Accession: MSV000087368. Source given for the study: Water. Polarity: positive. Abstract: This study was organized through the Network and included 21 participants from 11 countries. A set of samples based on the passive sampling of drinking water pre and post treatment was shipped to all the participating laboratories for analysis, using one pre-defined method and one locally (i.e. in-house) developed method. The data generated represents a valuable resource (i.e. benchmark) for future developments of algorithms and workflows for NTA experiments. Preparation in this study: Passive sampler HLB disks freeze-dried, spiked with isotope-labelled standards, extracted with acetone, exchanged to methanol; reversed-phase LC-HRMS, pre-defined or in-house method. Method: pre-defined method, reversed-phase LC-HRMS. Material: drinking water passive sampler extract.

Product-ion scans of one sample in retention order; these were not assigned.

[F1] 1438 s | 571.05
# mz, norm. int.
89.0585, 0.47
133.0855, 0.38
164.9175, 0.22
177.1107, 0.25
184.8877, 0.22
200.8612, 0.21
327.1955, 0.25
499.2441, 0.65
500.2420, 0.24
517.3500, 1.00
518.3563, 0.23
531.2358, 0.21
531.2520, 0.24
531.3911, 0.32
545.4037, 0.42
545.4169, 0.44
547.2281, 0.24
555.3099, 0.39
561.3702, 0.36

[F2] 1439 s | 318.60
# mz, norm. int.
57.0684, 0.13
57.0716, 0.06
60.0797, 0.06
81.0684, 0.04
89.0572, 0.08
89.0599, 0.06
98.9808, 0.05
109.0999, 0.04
133.0855, 0.05
135.0408, 0.28
153.0636, 0.05
154.1213, 0.05
161.0893, 0.26
161.0964, 0.49
162.0957, 0.07
162.1011, 0.06
215.0274, 0.05
232.0717, 0.08
232.0760, 0.06
311.1558, 0.10
311.1607, 0.12
311.1656, 0.13
311.2944, 0.05
312.1694, 0.06
312.3281, 1.00
312.3356, 0.71
312.3505, 0.39
312.3579, 0.55
312.3654, 0.36
313.3287, 0.22
313.3387, 0.12
313.3437, 0.08
313.3511, 0.09
313.3611, 0.12
313.3735, 0.06
314.3334, 0.06

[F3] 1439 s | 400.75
# mz, norm. int.
57.0716, 0.30
89.0559, 0.30
89.0585, 0.32
133.0822, 0.27
133.0871, 0.24
164.9211, 0.59
184.8896, 0.29
232.0867, 0.25
283.2547, 0.49
283.2617, 0.88
283.2689, 0.55
311.2845, 0.57
311.2920, 0.88
311.2969, 0.46
311.3019, 0.60
327.0711, 0.52
327.0787, 1.00
327.0939, 0.32
369.1230, 0.44
379.1943, 0.25
385.2293, 0.31
385.2900, 0.30
399.1795, 0.37

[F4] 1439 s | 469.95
# mz, norm. int.
57.0695, 0.08
133.0822, 0.08
164.9211, 0.08
283.1767, 0.08
387.1135, 0.28
388.1278, 0.08
443.1772, 0.28
443.3427, 0.10
444.1855, 0.11
455.3077, 0.17
456.3178, 0.08
457.3499, 1.00
458.3562, 0.21
459.1711, 0.10
459.1831, 0.12

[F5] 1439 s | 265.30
# mz, norm. int.
55.0536, 0.09
57.0684, 0.39
57.0737, 0.05
67.0532, 0.03
69.0671, 0.06
69.0695, 0.08
71.0481, 0.03
71.0836, 0.11
74.0589, 0.06
81.0683, 0.05
81.0709, 0.03
83.0841, 0.03
88.0743, 0.21
91.0541, 0.03
93.0704, 0.03
95.0828, 0.05
95.0869, 0.04
102.0900, 0.12
105.0688, 0.03
109.0983, 0.05
109.1013, 0.05
116.1032, 0.04
116.1078, 0.06
119.0854, 0.03
121.0991, 0.03
135.1175, 0.04
144.1739, 0.03
147.1166, 0.03
158.1504, 0.06
158.1557, 0.06
256.2637, 1.00
256.2906, 0.03
257.2602, 0.12
257.2647, 0.18
257.2804, 0.03
258.2676, 0.04

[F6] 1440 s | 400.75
# mz, norm. int.
57.0673, 0.33
89.0585, 0.67
109.0983, 0.41
133.0854, 0.40
164.9192, 0.66
180.8970, 0.31
283.2592, 1.00
311.2968, 0.94
327.0735, 0.75
327.0836, 0.81
369.1283, 0.38
376.3210, 0.37
382.4321, 0.36
385.2347, 0.40
399.1765, 0.41

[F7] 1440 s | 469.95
# mz, norm. int.
89.0585, 0.21
133.0838, 0.27
164.9192, 0.11
283.1742, 0.14
387.1050, 0.15
387.1161, 0.23
443.1800, 0.30
443.3455, 0.11
444.1853, 0.16
447.3508, 0.10
455.3105, 0.25
457.3497, 1.00
458.3530, 0.26
459.1798, 0.09

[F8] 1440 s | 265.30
# mz, norm. int.
55.0525, 0.06
55.0546, 0.05
57.0684, 0.29
69.0660, 0.03
69.0683, 0.06
71.0836, 0.12
71.0872, 0.10
74.0576, 0.05
81.0671, 0.04
83.0841, 0.04
88.0729, 0.23
88.0782, 0.06
91.0527, 0.03
93.0691, 0.05
95.0815, 0.03
95.0842, 0.04
102.0900, 0.19
105.0674, 0.03
107.0814, 0.03
107.0857, 0.04
109.0983, 0.04
116.1062, 0.07
121.0975, 0.03
123.1172, 0.03
130.1207, 0.03
135.1158, 0.04
144.1705, 0.03
158.1486, 0.06
158.1521, 0.07
158.1574, 0.05
256.2614, 1.00
256.2839, 0.08
256.2884, 0.04
257.2647, 0.19
257.2714, 0.16
257.2782, 0.06

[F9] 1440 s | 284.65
# mz, norm. int.
55.0536, 0.25
57.0652, 0.21
57.0695, 0.74
67.0532, 0.18
69.0683, 0.39
69.0718, 0.21
71.0825, 0.16
71.0848, 0.28
81.0683, 0.15
81.0721, 0.15
83.0841, 0.16
89.0572, 1.00
93.0664, 0.15
95.0815, 0.19
95.0842, 0.21
97.0974, 0.16
109.0969, 0.26
109.1027, 0.17
121.0991, 0.15
133.0822, 0.27
133.0854, 0.35
149.0178, 0.16
149.0213, 0.19
201.0442, 0.52
201.0482, 0.40
250.9654, 0.19
266.9988, 0.42
279.0834, 0.29
279.0905, 0.31
279.0952, 0.30
279.1022, 0.15
282.2159, 0.20
282.2230, 0.17
282.2702, 0.26
282.2773, 0.21
282.2820, 0.19

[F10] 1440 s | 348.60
# mz, norm. int.
55.0525, 0.17
57.0684, 0.26
73.0439, 0.18
95.0842, 0.25
109.0969, 0.24
109.0998, 0.18
123.1157, 0.18
164.9174, 0.22
164.9228, 0.19
184.8895, 0.16
192.0935, 0.20
192.0974, 0.35
192.1013, 0.28
203.0516, 0.17
210.1092, 1.00
210.1153, 0.63
326.9541, 0.28
326.9643, 0.50
326.9719, 0.30
326.9770, 0.27
327.0684, 0.27
327.0735, 0.38
327.0811, 0.36
327.0862, 0.29
327.9626, 0.20
327.9677, 0.26
328.0771, 0.24
328.0821, 0.19
328.9600, 0.18
328.9676, 0.26
332.3269, 0.20
335.2249, 0.16
336.2487, 0.17
338.3422, 0.16
340.3489, 0.18
340.3593, 0.18

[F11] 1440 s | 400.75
# mz, norm. int.
71.0848, 0.28
89.0572, 0.33
95.0815, 0.29
109.0998, 0.27
133.0806, 0.27
164.9174, 0.69
180.8932, 0.41
184.8838, 0.48
184.8914, 0.37
283.2545, 0.56
283.2616, 0.73
311.2893, 0.69
311.2943, 0.61
311.3017, 0.47
327.0658, 0.43
327.0709, 0.56
327.0760, 0.96
327.0811, 1.00
369.1229, 0.41
369.1310, 0.39
369.1364, 0.29
385.2209, 0.27
399.1680, 0.36
399.1765, 0.40
399.1821, 0.46
399.1905, 0.49

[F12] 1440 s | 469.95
# mz, norm. int.
164.9192, 0.10
184.8857, 0.08
387.1106, 0.32
388.1166, 0.12
443.1829, 0.49
443.3278, 0.12
444.1883, 0.16
455.3105, 0.20
456.3206, 0.09
457.3527, 1.00
458.3620, 0.27
459.1738, 0.18
459.1949, 0.11
